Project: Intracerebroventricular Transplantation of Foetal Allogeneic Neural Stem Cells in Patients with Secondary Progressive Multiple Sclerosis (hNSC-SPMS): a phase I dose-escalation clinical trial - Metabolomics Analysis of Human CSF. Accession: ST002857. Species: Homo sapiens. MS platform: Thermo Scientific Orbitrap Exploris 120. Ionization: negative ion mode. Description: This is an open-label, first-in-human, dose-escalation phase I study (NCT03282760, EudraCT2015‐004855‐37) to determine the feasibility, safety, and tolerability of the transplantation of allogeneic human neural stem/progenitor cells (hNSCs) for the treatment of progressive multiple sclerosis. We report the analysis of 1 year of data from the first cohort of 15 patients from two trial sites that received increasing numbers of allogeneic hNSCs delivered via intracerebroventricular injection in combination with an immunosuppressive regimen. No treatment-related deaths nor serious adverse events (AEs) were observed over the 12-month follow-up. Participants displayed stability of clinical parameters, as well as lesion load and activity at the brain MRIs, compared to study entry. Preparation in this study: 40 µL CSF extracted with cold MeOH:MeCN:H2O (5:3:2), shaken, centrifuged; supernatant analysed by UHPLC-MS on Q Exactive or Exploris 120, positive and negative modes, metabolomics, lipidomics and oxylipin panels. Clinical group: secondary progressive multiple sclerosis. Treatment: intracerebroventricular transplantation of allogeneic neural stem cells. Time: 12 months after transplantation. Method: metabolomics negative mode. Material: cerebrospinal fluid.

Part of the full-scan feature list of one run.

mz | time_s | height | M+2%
593.1223 | 116 | 1.5e5 | -
295.0859 | 116 | 1.5e5 | -
335.0213 | 116 | 1.4e5 | -
74.9900 | 116 | 1.3e5 | -
744.1398 | 116 | 1.3e5 | -
302.0227 | 116 | 9.4e4 | -
115.0037 | 116 | 8.5e4 | -
297.0751 | 116 | 1.2e6 | -
262.0979 | 116 | 7.4e5 | -
237.0620 | 116 | 5.9e5 | -
103.0401 | 116 | 4.1e5 | -
329.1971 | 116 | 2.4e5 | -
120.0316 | 116 | 2.3e5 | -
102.9568 | 116 | 2.2e5 | -
156.9909 | 116 | 2.1e5 | -
309.1532 | 116 | 1.9e5 | -
143.0714 | 116 | 1.6e5 | -
403.3065 | 116 | 1.5e5 | -
271.1551 | 116 | 1.5e5 | -
71.0139 | 116 | 1.3e5 | -
273.0751 | 116 | 1.1e5 | -
155.0714 | 116 | 1.0e5 | -
128.0046 | 116 | 9.8e4 | -
131.0350 | 116 | 7.9e4 | -
315.1450 | 116 | 7.6e4 | -
508.1217 | 116 | 7.5e4 | -
601.3229 | 117 | 4.7e5 | -
333.1353 | 117 | 3.4e5 | -
227.0412 | 117 | 3.1e5 | -
177.0408 | 117 | 2.3e5 | -
93.0206 | 117 | 1.8e5 | -
135.0452 | 117 | 1.6e5 | -
375.1660 | 117 | 1.5e5 | -
355.1116 | 117 | 1.4e5 | -
358.9934 | 117 | 1.4e5 | -
169.0870 | 117 | 1.4e5 | -
266.1473 | 117 | 1.3e5 | -
165.8374 | 117 | 1.0e5 | -
303.0025 | 117 | 9.5e4 | -
222.1248 | 117 | 1.4e6 | -
279.0126 | 117 | 1.0e6 | -
291.0158 | 117 | 9.2e5 | -
300.0256 | 117 | 8.9e5 | -
301.0058 | 117 | 6.4e5 | -
181.0358 | 117 | 5.4e5 | -
227.0219 | 117 | 3.4e5 | -
144.0455 | 117 | 3.1e5 | -
373.0452 | 117 | 2.2e5 | -
245.0327 | 117 | 1.6e5 | -
319.1039 | 117 | 1.6e5 | -
167.0201 | 117 | 1.4e5 | -
171.8318 | 117 | 1.2e5 | -
289.0413 | 117 | 1.2e5 | -
280.0121 | 117 | 1.1e5 | -
261.9846 | 117 | 9.8e4 | -
138.0197 | 117 | 3.1e5 | -
401.2181 | 117 | 9.1e4 | -
158.9103 | 117 | 7.6e4 | -
143.1078 | 117 | 7.8e5 | -
168.0302 | 117 | 4.9e5 | -
136.8632 | 117 | 3.8e5 | -
162.1037 | 117 | 8.7e4 | -
113.0245 | 117 | 8.2e4 | -
162.0999 | 117 | 6.8e4 | -
127.0013 | 118 | 1.4e6 | -
237.0984 | 118 | 1.0e6 | -
207.1058 | 118 | 9.0e5 | -
283.1039 | 118 | 3.2e5 | -
146.9660 | 118 | 2.3e5 | -
167.8366 | 118 | 1.7e5 | -
323.1686 | 118 | 1.4e5 | -
222.1211 | 118 | 8.0e5 | -
235.0647 | 118 | 2.1e5 | -
215.0328 | 118 | 1.4e5 | -
238.0980 | 118 | 1.3e5 | -
256.1918 | 118 | 1.1e5 | -
163.8404 | 118 | 8.2e4 | -
301.0601 | 118 | 1.1e6 | -
161.1004 | 118 | 8.6e5 | -
421.2232 | 118 | 6.3e5 | -
393.1716 | 118 | 3.3e5 | -
379.1561 | 118 | 3.0e5 | -
369.1272 | 118 | 2.5e5 | -
226.9869 | 118 | 2.5e5 | -
150.9888 | 118 | 2.4e5 | -
212.1292 | 118 | 9.7e4 | -
297.2070 | 118 | 7.3e4 | -
209.0043 | 118 | 6.8e4 | -
299.0265 | 118 | 1.0e6 | -
223.1183 | 118 | 4.6e5 | -
329.2334 | 118 | 1.8e5 | -
329.1759 | 118 | 1.4e5 | -
310.7333 | 118 | 1.3e5 | -
360.0646 | 118 | 7.2e4 | -
359.0475 | 118 | 6.6e4 | -
521.1372 | 119 | 2.6e5 | -
171.8320 | 119 | 1.1e5 | -
227.2017 | 119 | 1.1e5 | -
445.2961 | 119 | 9.2e4 | -
163.0401 | 119 | 8.9e4 | -
239.0952 | 119 | 7.5e4 | -
305.2156 | 119 | 8.6e5 | -
127.8973 | 119 | 1.1e5 | -
277.1806 | 119 | 8.5e4 | -
307.1550 | 119 | 7.1e4 | -
433.1406 | 119 | 3.7e5 | -
312.7311 | 119 | 2.1e5 | -
253.0754 | 119 | 1.6e5 | -
227.1653 | 119 | 1.5e5 | -
156.0666 | 119 | 6.7e4 | -
207.1058 | 119 | 8.3e5 | -
125.9003 | 119 | 2.9e5 | -
332.1740 | 119 | 1.2e5 | -
337.1845 | 119 | 9.9e4 | -
105.9549 | 119 | 8.8e4 | -
316.7266 | 119 | 7.3e4 | -
225.7958 | 120 | 9.4e5 | -
150.0019 | 120 | 4.0e5 | -
212.8347 | 120 | 3.8e5 | -
383.1429 | 120 | 2.9e5 | -
125.8991 | 120 | 2.0e5 | -
314.7289 | 120 | 1.8e5 | -
103.9567 | 120 | 1.5e5 | -
216.8304 | 120 | 1.4e5 | -
239.0233 | 120 | 1.3e5 | -
138.0197 | 120 | 1.3e5 | -
383.0444 | 120 | 1.1e5 | -
385.1397 | 120 | 9.0e4 | -
94.9806 | 120 | 8.1e4 | -
208.1055 | 120 | 8.0e4 | -
251.0777 | 120 | 7.9e4 | -
397.2266 | 120 | 1.5e6 | -
149.0608 | 120 | 1.3e6 | -
421.2266 | 120 | 7.3e5 | -
461.1161 | 120 | 6.1e5 | -
199.1340 | 120 | 5.3e5 | -
257.1759 | 120 | 3.9e5 | -
407.1874 | 120 | 3.2e5 | -
149.9447 | 120 | 2.4e5 | -
253.0933 | 120 | 1.9e5 | -
573.3294 | 120 | 1.1e5 | -
219.0877 | 120 | 7.5e4 | -
323.1900 | 120 | 5.6e5 | -
136.8632 | 120 | 4.7e5 | -
147.9465 | 120 | 4.7e5 | -
329.2882 | 120 | 3.1e5 | -
227.7935 | 120 | 2.3e5 | -
238.8774 | 120 | 1.2e5 | -
269.1759 | 120 | 1.2e5 | -
269.2123 | 120 | 9.7e4 | -
191.0563 | 120 | 6.9e4 | -
318.0361 | 121 | 7.2e5 | -
355.0106 | 121 | 7.1e5 | -
178.0768 | 121 | 6.2e5 | -
275.1141 | 121 | 5.8e5 | -
319.0339 | 121 | 5.4e5 | -
261.0984 | 121 | 4.5e5 | -
378.0568 | 121 | 3.8e5 | -
214.8329 | 121 | 3.2e5 | -
380.0326 | 121 | 3.1e5 | -
364.0412 | 121 | 3.1e5 | -
321.1196 | 121 | 2.9e5 | -
379.0550 | 121 | 2.8e5 | -
354.0125 | 121 | 2.7e5 | -
415.2338 | 121 | 2.3e5 | -
365.0394 | 121 | 2.3e5 | -
168.0302 | 121 | 1.7e5 | -
291.1601 | 121 | 1.4e5 | -
244.9974 | 121 | 1.3e5 | -
236.8792 | 121 | 1.2e5 | -
805.3803 | 121 | 1.1e5 | -
722.3523 | 121 | 1.8e5 | -
303.0026 | 121 | 1.7e5 | -
336.9825 | 121 | 1.7e5 | -
445.0847 | 121 | 1.1e5 | -
114.9363 | 121 | 9.8e4 | -
431.0320 | 121 | 9.2e4 | -
111.0452 | 121 | 8.9e4 | -
172.9579 | 121 | 8.1e4 | -
99.0066 | 121 | 7.3e4 | -
214.1530 | 121 | 7.3e4 | -
301.0057 | 121 | 1.4e6 | -
343.2125 | 121 | 1.4e6 | -
708.3488 | 121 | 7.0e5 | -
367.2154 | 121 | 5.5e5 | -
403.1968 | 121 | 3.0e5 | -
302.0050 | 121 | 2.7e5 | -
409.2362 | 121 | 2.2e5 | -
371.0839 | 121 | 1.1e5 | -
365.1948 | 121 | 1.1e5 | -
389.1816 | 121 | 1.1e5 | -
211.1339 | 121 | 8.5e4 | -
179.9858 | 121 | 3.8e5 | -
91.0220 | 121 | 2.3e5 | -
445.2961 | 121 | 2.2e5 | -
421.2027 | 121 | 2.0e5 | -
236.1054 | 121 | 1.6e5 | -
479.1177 | 121 | 1.4e5 | -
358.9933 | 121 | 1.2e5 | -
723.0213 | 121 | 8.3e4 | -
307.1948 | 122 | 9.5e5 | -
207.1058 | 122 | 6.8e5 | -
134.8947 | 122 | 5.0e5 | -
237.0441 | 122 | 5.0e5 | -
136.8632 | 122 | 4.4e5 | -
335.1174 | 122 | 3.9e5 | -
397.1586 | 122 | 1.7e5 | -
152.0354 | 122 | 1.5e5 | -
160.0378 | 122 | 1.2e5 | -
371.0940 | 122 | 9.1e4 | -
395.1381 | 122 | 7.5e4 | -
158.9105 | 122 | 7.4e4 | -
656.1595 | 122 | 7.1e4 | -
337.2056 | 122 | 1.5e6 | -
166.9937 | 122 | 1.3e6 | -
300.0256 | 122 | 5.0e5 | -
316.0746 | 122 | 4.2e5 | -
335.1353 | 122 | 3.8e5 | -
285.1708 | 122 | 3.5e5 | -
311.1173 | 122 | 2.8e5 | -
302.0592 | 122 | 2.7e5 | -
227.0149 | 122 | 2.5e5 | -
291.0313 | 122 | 2.1e5 | -
418.3256 | 122 | 1.4e5 | -
255.1602 | 122 | 7.6e4 | -
270.2075 | 122 | 6.1e5 | -
167.0201 | 122 | 2.2e5 | -
303.0571 | 122 | 1.8e5 | -
136.9669 | 122 | 1.4e5 | -
391.0558 | 122 | 1.0e5 | -
433.1518 | 122 | 7.3e4 | -
449.0432 | 122 | 7.2e4 | -
473.2827 | 122 | 1.2e6 | -
277.1445 | 122 | 1.0e6 | -
427.0324 | 122 | 4.4e5 | 47
357.1227 | 122 | 2.5e5 | -
195.1027 | 122 | 2.1e5 | -
433.0118 | 122 | 1.5e5 | -
227.1288 | 122 | 9.5e4 | -
670.1752 | 122 | 7.1e4 | -
165.0557 | 122 | 6.9e4 | -
381.2317 | 123 | 9.4e5 | -
417.2106 | 123 | 7.8e5 | -
175.0764 | 123 | 1.8e5 | -
408.2690 | 123 | 1.2e5 | -
158.9099 | 123 | 1.0e5 | -
251.1140 | 123 | 7.1e4 | -
163.0765 | 123 | 1.0e6 | -
371.1382 | 123 | 4.5e5 | -
270.0785 | 123 | 3.9e5 | -
313.0421 | 123 | 1.9e5 | -
243.1602 | 123 | 1.8e5 | -
275.1141 | 123 | 1.2e6 | -
215.1653 | 123 | 8.4e5 | -
321.2107 | 123 | 5.2e5 | -
227.1653 | 123 | 2.9e5 | -
317.0727 | 123 | 2.7e5 | -
283.0494 | 123 | 2.3e5 | -
333.1017 | 123 | 1.6e5 | -
191.0714 | 123 | 1.6e5 | -
276.1134 | 123 | 1.4e5 | -
248.0799 | 123 | 1.2e5 | -
265.0933 | 123 | 1.2e5 | -
345.2281 | 123 | 1.2e5 | -
255.0546 | 124 | 1.3e6 | -
357.0138 | 124 | 6.4e5 | -
134.8661 | 124 | 6.0e5 | -
469.2827 | 124 | 4.3e5 | -
429.1802 | 124 | 3.5e5 | -
335.1353 | 124 | 2.7e5 | -
366.1677 | 124 | 2.6e5 | -
411.0012 | 124 | 2.5e5 | -
256.2363 | 124 | 2.2e5 | -
155.0017 | 124 | 1.8e5 | -
256.0541 | 124 | 1.8e5 | -
118.9269 | 124 | 1.7e5 | -
359.0106 | 124 | 1.2e5 | -
239.0233 | 124 | 1.2e5 | -
227.0220 | 124 | 1.2e5 | -
66.0098 | 124 | 9.2e4 | -
497.1287 | 124 | 8.8e4 | -
138.9651 | 124 | 8.4e4 | -
454.0514 | 124 | 7.4e4 | -
844.6622 | 124 | 6.8e4 | -
305.0314 | 124 | 1.1e6 | -
291.0159 | 124 | 7.3e5 | -
167.8367 | 124 | 4.8e5 | -
180.9568 | 124 | 4.6e5 | -
417.3222 | 124 | 4.5e5 | -
355.0283 | 124 | 2.8e5 | -
420.1550 | 124 | 1.8e5 | -
65.0145 | 124 | 1.7e5 | -
306.0310 | 124 | 1.2e5 | -
285.2072 | 124 | 1.1e5 | -
431.2274 | 124 | 1.1e5 | -
383.0452 | 124 | 8.2e4 | -
730.1416 | 124 | 7.4e4 | -
371.0657 | 124 | 7.3e4 | -
145.0268 | 124 | 6.7e4 | -
352.0332 | 124 | 9.7e5 | -
631.1228 | 124 | 8.5e5 | -
378.0532 | 124 | 5.8e5 | -
354.0301 | 124 | 4.6e5 | -
245.8450 | 124 | 3.8e5 | -
387.2866 | 124 | 2.7e5 | -
177.0557 | 124 | 2.6e5 | -
467.2322 | 124 | 1.8e5 | -
397.0608 | 124 | 1.7e5 | -
269.8894 | 124 | 1.5e5 | -
380.0500 | 124 | 1.5e5 | -
211.1272 | 124 | 1.3e5 | -
329.2334 | 124 | 1.3e5 | -
412.9561 | 124 | 1.2e5 | -
671.1180 | 124 | 9.8e4 | -
503.1626 | 124 | 8.4e4 | -
281.0154 | 124 | 8.1e4 | -
292.0153 | 124 | 7.9e4 | -
269.2487 | 124 | 7.0e4 | -
118.0159 | 124 | 6.8e4 | -
401.3020 | 124 | 1.5e6 | -
237.1496 | 124 | 1.1e6 | -
229.1809 | 124 | 7.4e5 | -
177.0921 | 124 | 2.8e5 | -
182.9549 | 124 | 2.2e5 | -
869.6754 | 124 | 2.1e5 | -
820.6073 | 124 | 2.1e5 | -
249.8406 | 124 | 1.8e5 | -
271.8877 | 124 | 1.7e5 | -
305.1760 | 124 | 1.6e5 | -
419.2833 | 124 | 1.6e5 | -
377.2577 | 124 | 1.6e5 | -
669.1749 | 124 | 1.4e5 | -
843.6595 | 124 | 1.2e5 | -
474.4063 | 124 | 9.9e4 | -
191.1078 | 124 | 8.2e4 | -
422.1500 | 124 | 7.2e4 | -
305.0671 | 125 | 1.1e6 | -
341.0437 | 125 | 7.5e5 | -
237.0440 | 125 | 7.4e5 | -
136.8632 | 125 | 7.0e5 | -
189.0921 | 125 | 4.5e5 | -
247.8430 | 125 | 4.4e5 | -
156.9123 | 125 | 3.6e5 | -
379.0503 | 125 | 3.6e5 | -
253.2172 | 125 | 2.1e5 | -
847.6257 | 125 | 1.9e5 | -
171.8317 | 125 | 1.9e5 | -
469.2920 | 125 | 1.2e5 | -
276.1176 | 125 | 1.2e5 | -
501.1108 | 125 | 1.2e5 | -
134.0472 | 125 | 1.1e5 | -
522.1376 | 125 | 1.1e5 | -
521.2196 | 125 | 8.3e4 | -
114.9205 | 125 | 6.6e4 | -
255.0546 | 125 | 1.2e6 | -
293.1757 | 125 | 2.2e5 | -
215.0514 | 125 | 1.8e5 | -
381.1952 | 125 | 1.4e5 | -
429.0506 | 125 | 1.3e5 | -
283.1916 | 125 | 1.2e5 | -
701.5945 | 125 | 7.7e4 | -
213.1496 | 125 | 7.2e5 | -
301.0057 | 125 | 6.7e5 | -
271.1915 | 125 | 4.8e5 | -
363.0602 | 125 | 1.7e5 | -
219.1026 | 125 | 1.0e5 | -
804.6123 | 125 | 9.6e4 | -
412.1715 | 125 | 7.4e4 | -
587.3394 | 125 | 7.3e4 | -
361.0632 | 125 | 1.5e6 | -
470.2612 | 125 | 4.4e5 | -
375.0787 | 125 | 3.7e5 | -
120.0316 | 125 | 2.7e5 | -
844.6073 | 125 | 2.5e5 | -
871.6912 | 125 | 2.3e5 | -
816.5760 | 125 | 2.2e5 | -
228.0041 | 125 | 2.2e5 | -
525.2014 | 125 | 2.2e5 | -
362.0619 | 125 | 2.1e5 | -
352.2017 | 125 | 1.9e5 | -
119.9470 | 125 | 1.7e5 | -
357.2468 | 125 | 1.5e5 | -
893.1561 | 125 | 1.5e5 | 57
405.3043 | 125 | 1.4e5 | -
155.1078 | 125 | 1.3e5 | -
655.1591 | 125 | 1.2e5 | -
281.2486 | 125 | 1.1e5 | -
241.1809 | 125 | 1.1e5 | -
302.0052 | 125 | 1.0e5 | -
745.1378 | 125 | 9.2e4 | -
447.0641 | 125 | 8.6e4 | -
447.1682 | 125 | 8.4e4 | -
368.2186 | 125 | 8.0e4 | -
251.1654 | 125 | 7.3e4 | -
830.5918 | 125 | 7.3e4 | -
341.1740 | 126 | 8.9e5 | -
283.2643 | 126 | 7.5e5 | -
417.3405 | 126 | 5.1e5 | -
446.1704 | 126 | 3.8e5 | -
846.6229 | 126 | 3.6e5 | -
